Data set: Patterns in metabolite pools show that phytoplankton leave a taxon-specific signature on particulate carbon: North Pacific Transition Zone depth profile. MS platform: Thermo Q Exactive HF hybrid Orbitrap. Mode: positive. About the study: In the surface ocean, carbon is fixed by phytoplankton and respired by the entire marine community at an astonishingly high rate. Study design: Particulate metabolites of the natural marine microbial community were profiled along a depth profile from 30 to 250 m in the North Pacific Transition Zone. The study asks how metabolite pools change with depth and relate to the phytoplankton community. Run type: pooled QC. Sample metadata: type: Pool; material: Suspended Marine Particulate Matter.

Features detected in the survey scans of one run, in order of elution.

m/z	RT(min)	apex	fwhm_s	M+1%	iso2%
510.789	9.02	4.1e4	25	-	-
160.133	9.02	3.0e4	14	-	-
113.035	9.04	6.8e4	34	-	-
504.795	9.04	6.0e4	20	-	-
308.892	9.04	4.5e4	23	-	-
154.086	9.04	3.1e4	33	-	-
156.138	9.04	2.9e4	8	-	-
601.748	9.05	6.0e4	21	-	-
423.027	9.05	4.6e4	24	-	-
229.118	9.05	4.5e4	55	-	-
218.103	9.05	2.9e4	5	-	-
162.103	9.07	5.6e4	70	-	-
314.886	9.07	4.6e4	24	-	-
144.113	9.07	2.9e4	17	-	-
172.181	9.08	1.1e5	115	-	-
97.065	9.08	3.8e4	28	-	-
210.076	9.08	3.3e4	30	-	-
113.060	9.08	3.1e4	5	-	-
204.087	9.08	3.0e4	9	-	-
200.103	9.08	2.9e4	12	-	-
130.106	9.08	2.9e4	11	-	-
146.117	9.10	1.2e5	18	-	-
241.960	9.10	7.1e4	28	-	-
227.522	9.10	3.2e4	7	-	-
284.295	9.10	3.2e4	40	-	-
302.139	9.10	2.9e4	9	-	-
203.129	9.10	2.8e4	9	-	-
199.181	9.11	4.9e4	130	-	-
184.133	9.11	3.0e4	20	-	-
180.113	9.13	5.6e4	63	-	-
109.040	9.13	5.0e4	13	-	-
145.097	9.13	4.6e4	57	-	-
226.108	9.13	3.8e4	51	-	-
117.068	9.13	3.6e4	11	-	-
164.093	9.13	3.5e4	35	-	-
608.701	9.13	3.5e4	6	-	-
521.217	9.13	3.4e4	6	-	-
150.092	9.13	2.9e4	24	-	-
156.113	9.13	2.7e4	8	-	-
208.133	9.13	2.7e4	11	-	-
257.186	9.14	6.5e4	20	-	-
261.160	9.14	2.8e4	13	-	-
76.103	9.16	7.0e4	14	-	-
124.112	9.16	4.4e4	31	-	-
136.076	9.16	3.7e4	18	-	-
334.202	9.17	1.7e5	13	-	-
333.196	9.17	4.9e4	12	-	-
427.104	9.17	4.7e4	12	-	-
189.087	9.17	4.0e4	7	-	-
192.123	9.17	3.8e4	13	-	-
269.035	9.17	3.2e4	26	-	-
610.700	9.17	3.2e4	10	-	-
112.062	9.17	2.9e4	26	-	-
154.061	9.17	2.7e4	7	-	-
130.050	9.17	2.7e4	8	-	-
284.099	9.19	6.2e4	10	-	-
120.096	9.19	4.3e4	15	-	-
249.185	9.19	4.1e4	31	-	-
183.113	9.19	3.8e4	10	-	-
220.119	9.19	3.5e4	9	-	-
223.116	9.19	3.4e4	38	-	-
203.102	9.19	3.4e4	18	-	-
169.109	9.19	3.2e4	10	-	-
125.119	9.19	2.8e4	5	-	-
107.086	9.19	2.6e4	6	-	-
169.097	9.20	7.1e4	33	-	-
373.094	9.22	1.2e5	25	-	-
283.283	9.22	6.7e4	115	-	-
717.881	9.22	4.5e4	34	-	-
188.092	9.22	3.4e4	12	-	-
288.203	9.22	3.1e4	5	-	-
245.150	9.22	3.1e4	21	-	-
100.059	9.22	2.7e4	7	-	-
183.102	9.22	2.5e4	5	-	-
429.981	9.23	4.3e4	12	-	-
204.113	9.23	3.0e4	10	-	-
105.034	9.23	2.5e4	5	-	-
156.102	9.26	8.1e4	17	-	-
181.108	9.26	6.3e4	73	-	-
147.978	9.26	4.3e4	18	-	-
208.109	9.26	2.8e4	24	-	-
150.092	9.26	2.6e4	6	-	-
105.954	9.28	1.1e5	22	-	-
357.099	9.28	4.3e4	22	-	-
154.072	9.28	3.8e4	14	-	-
445.274	9.28	3.6e4	16	-	-
234.918	9.29	1.5e5	16	-	-
124.897	9.29	1.1e5	12	-	-
326.844	9.29	5.6e4	15	-	-
167.007	9.29	5.1e4	16	-	-
121.040	9.29	4.7e4	14	-	-
405.200	9.29	4.0e4	69	-	-
93.045	9.29	3.9e4	56	-	-
187.004	9.29	3.8e4	11	-	-
284.197	9.29	3.1e4	9	-	-
166.054	9.29	3.0e4	10	-	-
126.895	9.31	9.2e4	14	-	-
192.888	9.31	7.5e4	15	-	-
156.113	9.31	3.1e4	10	-	-
98.097	9.31	3.0e4	9	-	-
179.118	9.31	2.7e4	15	-	-
272.970	9.32	7.5e4	25	-	-
92.071	9.32	6.7e4	27	-	-
439.891	9.32	4.4e4	9	-	-
354.051	9.32	4.2e4	20	-	-
458.883	9.32	3.8e4	12	-	-
234.912	9.32	3.1e4	10	-	-
96.058	9.32	2.9e4	32	-	-
177.077	9.32	2.6e4	9	-	-
239.128	9.32	2.5e4	11	-	-
335.985	9.34	1.6e5	13	-	-
444.271	9.34	1.5e5	20	-	-
337.983	9.34	1.4e5	16	-	-
324.846	9.34	1.4e5	12	-	-
442.869	9.34	1.1e5	14	-	-
322.847	9.34	1.1e5	12	-	-
444.867	9.34	1.0e5	14	-	-
186.113	9.34	9.0e4	16	-	-
219.899	9.34	8.1e4	14	-	-
354.940	9.34	7.6e4	16	-	-
132.965	9.34	6.9e4	17	-	-
194.887	9.34	6.4e4	16	-	-
221.898	9.34	6.2e4	15	-	-
586.144	9.34	5.8e4	9	-	-
588.142	9.34	5.3e4	14	-	-
300.192	9.34	5.3e4	26	-	-
285.030	9.34	4.7e4	31	-	-
546.063	9.34	4.6e4	7	-	-
313.996	9.34	4.0e4	24	-	-
270.148	9.34	4.0e4	35	-	-
252.144	9.34	3.7e4	17	-	-
132.066	9.34	3.2e4	9	-	-
251.985	9.34	2.5e4	18	-	-
547.074	9.35	1.4e5	15	44	100
275.144	9.35	8.1e4	24	-	-
190.957	9.35	7.8e4	13	-	-
497.119	9.35	6.7e4	12	-	-
188.958	9.35	6.7e4	11	-	-
456.885	9.35	4.9e4	13	-	-
545.064	9.35	4.2e4	5	-	-
188.128	9.35	4.2e4	78	-	-
650.979	9.35	4.1e4	12	-	-
167.118	9.35	3.2e4	11	-	-
158.097	9.35	3.1e4	23	-	-
220.119	9.35	2.5e4	6	-	-
760.159	9.37	5.8e4	10	-	-
84.045	9.37	5.3e4	18	-	-
62.982	9.37	4.5e4	8	-	-
284.161	9.37	4.5e4	15	-	-
758.160	9.37	4.3e4	10	-	-
154.061	9.37	3.0e4	14	-	-
128.954	9.38	6.5e4	10	-	-
64.065	9.38	5.4e4	26	-	-
442.156	9.38	4.3e4	15	-	-
165.009	9.40	9.6e4	14	-	-
140.118	9.40	8.9e4	24	-	-
550.709	9.40	6.8e4	15	-	-
212.033	9.40	6.0e4	5	-	-
200.103	9.40	4.0e4	22	-	-
158.092	9.40	3.4e4	25	-	-
290.035	9.40	3.0e4	5	-	-
216.124	9.40	2.9e4	20	-	-
291.069	9.41	9.3e4	12	-	-
496.119	9.41	6.8e4	14	-	-
256.059	9.41	4.8e4	7	-	-
159.077	9.41	4.0e4	38	-	-
163.087	9.41	3.4e4	14	-	-
601.663	9.41	3.3e4	8	-	-
97.992	9.43	1.4e5	41	-	-
315.158	9.43	1.3e5	21	-	-
416.987	9.43	4.7e4	5	-	-
312.910	9.43	4.2e4	20	-	-
142.123	9.43	3.0e4	23	-	-
149.014	9.43	2.7e4	10	-	-
303.155	9.44	1.5e5	17	-	-
152.074	9.44	1.0e5	13	-	-
176.128	9.44	7.6e4	15	-	-
414.989	9.44	6.9e4	9	-	-
317.171	9.44	5.3e4	28	-	-
428.276	9.44	5.1e4	25	-	-
602.662	9.44	4.1e4	14	-	-
85.051	9.44	3.8e4	73	-	-
138.091	9.44	3.3e4	46	-	-
204.125	9.44	2.6e4	5	-	-
182.094	9.46	1.7e5	17	-	-
236.073	9.46	1.2e5	27	-	-
130.134	9.46	8.5e4	21	-	-
182.129	9.46	4.5e4	59	-	-
236.081	9.46	3.7e4	10	-	-
121.065	9.46	3.7e4	18	-	-
391.574	9.46	3.6e4	14	-	-
151.050	9.46	3.1e4	41	-	-
390.575	9.46	3.0e4	5	-	-
398.994	9.46	2.8e4	7	-	-
193.002	9.46	2.7e4	7	-	-
176.092	9.47	8.2e4	15	-	-
445.667	9.47	6.5e4	17	-	-
149.060	9.47	5.1e4	25	-	-
122.547	9.47	4.2e4	17	-	-
194.129	9.47	4.2e4	77	-	-
